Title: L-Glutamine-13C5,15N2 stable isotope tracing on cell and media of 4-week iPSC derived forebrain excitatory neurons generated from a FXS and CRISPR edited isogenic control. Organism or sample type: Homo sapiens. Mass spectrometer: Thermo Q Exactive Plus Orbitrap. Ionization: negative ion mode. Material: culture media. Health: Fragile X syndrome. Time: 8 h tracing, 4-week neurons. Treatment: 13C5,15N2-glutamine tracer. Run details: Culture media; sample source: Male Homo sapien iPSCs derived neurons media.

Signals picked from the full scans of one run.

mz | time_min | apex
107.024 | 13.87 | 1.6e6
121.040 | 13.87 | 1.5e6
108.019 | 13.87 | 1.2e6
81.044 | 13.87 | 1.2e6
95.024 | 13.87 | 1.2e6
110.035 | 13.87 | 1.1e6
136.051 | 13.89 | 2.5e6
163.062 | 13.89 | 2.1e6
150.066 | 13.89 | 1.4e6
106.040 | 14.04 | 1.9e7
136.051 | 14.16 | 2.4e6
186.078 | 14.16 | 1.2e6
94.979 | 14.28 | 4.4e6
136.051 | 14.40 | 1.5e6
136.051 | 14.50 | 1.3e6
136.051 | 14.57 | 1.3e6
136.051 | 14.76 | 1.0e6
106.040 | 14.96 | 1.5e7
107.035 | 14.96 | 7.2e6
109.040 | 14.96 | 6.0e6
83.024 | 14.96 | 5.8e6
145.051 | 14.96 | 3.9e6
122.035 | 14.96 | 3.2e6
148.051 | 14.96 | 2.6e6
136.051 | 14.96 | 2.2e6
92.024 | 14.96 | 2.2e6
134.035 | 14.96 | 2.2e6
82.029 | 14.96 | 2.1e6
163.062 | 14.96 | 1.8e6
107.024 | 14.96 | 1.7e6
108.019 | 14.96 | 1.5e6
98.024 | 14.96 | 1.4e6
121.051 | 14.96 | 1.4e6
175.062 | 14.96 | 1.3e6
95.024 | 14.96 | 1.3e6
124.051 | 14.96 | 1.3e6
93.008 | 14.96 | 1.3e6
150.066 | 14.96 | 1.2e6
110.035 | 14.96 | 1.2e6
82.040 | 14.96 | 1.1e6
